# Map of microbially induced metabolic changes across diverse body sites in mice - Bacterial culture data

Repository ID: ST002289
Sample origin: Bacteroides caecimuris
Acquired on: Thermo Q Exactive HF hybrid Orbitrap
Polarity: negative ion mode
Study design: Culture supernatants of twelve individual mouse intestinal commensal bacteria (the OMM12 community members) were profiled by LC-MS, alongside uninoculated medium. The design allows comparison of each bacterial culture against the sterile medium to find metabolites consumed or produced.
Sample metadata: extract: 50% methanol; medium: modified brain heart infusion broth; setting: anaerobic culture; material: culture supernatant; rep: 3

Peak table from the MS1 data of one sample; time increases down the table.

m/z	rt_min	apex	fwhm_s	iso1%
387.187	8.17	1.3e5	3	-
360.176	8.17	6.0e4	3	17
640.328	8.17	5.2e4	4	32
348.122	8.17	4.0e4	4	-
338.134	8.17	4.0e4	3	-
92.920	8.17	2.4e4	11	-
267.097	8.17	2.4e4	4	-
385.135	8.17	1.4e4	4	-
388.171	8.19	9.4e4	3	20
216.048	8.19	8.0e4	3	-
329.181	8.19	4.2e4	5	-
144.027	8.19	4.1e4	3	-
421.181	8.19	2.4e4	5	-
72.009	8.19	1.7e4	3	-
187.996	8.19	1.7e4	3	-
240.009	8.19	1.7e4	3	-
211.033	8.19	1.5e4	3	-
187.071	8.20	3.6e4	4	-
434.202	8.20	3.3e4	4	-
470.260	8.20	1.7e4	3	-
375.187	8.20	1.6e4	3	-
277.121	8.20	1.5e4	4	-
213.048	8.21	1.0e5	3	-
131.046	8.21	1.0e5	5	-
211.108	8.21	8.1e4	15	9
256.129	8.21	8.0e4	3	-
315.166	8.21	6.4e4	5	11
560.237	8.21	4.8e4	3	27
390.868	8.21	4.7e4	7	22
544.260	8.21	4.0e4	3	-
127.051	8.21	3.3e4	3	-
349.865	8.21	3.2e4	10	-
187.006	8.21	2.1e4	8	-
339.836	8.21	1.9e4	9	-
326.828	8.21	1.8e4	9	-
283.090	8.21	1.7e4	5	-
273.108	8.21	1.5e4	3	-
374.155	8.22	1.3e5	3	16
128.877	8.22	1.2e5	8	-
134.864	8.22	1.2e5	4	-
136.909	8.22	1.0e5	3	-
134.865	8.22	8.1e4	4	-
336.857	8.22	7.7e4	5	-
271.090	8.22	7.2e4	3	-
258.914	8.22	7.0e4	3	-
188.932	8.22	6.6e4	4	-
232.931	8.22	5.4e4	3	15
426.234	8.22	5.4e4	5	22
182.896	8.22	5.0e4	5	-
136.862	8.22	4.9e4	4	-
155.873	8.22	4.4e4	4	-
412.218	8.22	4.0e4	7	21
181.071	8.22	3.8e4	4	-
299.918	8.22	3.7e4	11	10
594.250	8.22	3.5e4	4	33
362.874	8.22	3.3e4	4	22
90.933	8.22	3.0e4	4	-
379.170	8.22	2.9e4	6	16
158.846	8.22	2.7e4	12	-
148.918	8.22	2.6e4	7	-
229.936	8.22	2.6e4	3	-
189.931	8.22	2.5e4	5	-
317.019	8.22	2.4e4	10	-
248.959	8.22	2.3e4	7	-
326.902	8.22	2.2e4	5	-
389.202	8.22	2.1e4	3	-
191.928	8.22	2.1e4	8	-
224.802	8.22	2.0e4	5	-
145.941	8.22	2.0e4	5	-
182.056	8.22	1.9e4	3	-
174.864	8.22	1.9e4	9	-
157.872	8.22	1.8e4	4	-
704.305	8.22	1.6e4	5	31
337.150	8.22	1.6e4	2	-
136.861	8.22	1.4e4	6	-
147.938	8.22	1.3e4	8	-
288.155	8.24	6.3e4	3	-
102.956	8.24	4.9e4	4	-
360.122	8.24	4.9e4	3	-
138.906	8.24	2.7e4	11	-
435.186	8.24	1.8e4	6	32
104.953	8.24	1.4e4	4	-
574.333	8.25	8.9e4	4	31
302.134	8.25	8.3e4	5	12
388.171	8.25	4.9e4	2	-
429.197	8.25	4.4e4	4	17
308.124	8.25	3.2e4	4	-
224.103	8.25	1.7e4	4	-
498.255	8.25	1.7e4	2	-
458.223	8.25	1.4e4	4	-
318.165	8.26	5.5e4	3	-
438.234	8.26	3.6e4	3	-
477.281	8.26	3.2e4	6	19
224.076	8.26	1.8e4	5	-
257.074	8.26	1.7e4	4	-
420.197	8.26	1.6e4	4	-
740.321	8.26	1.3e4	4	-
178.071	8.26	1.3e4	5	-
244.129	8.27	1.2e5	4	-
323.027	8.27	3.5e4	4	-
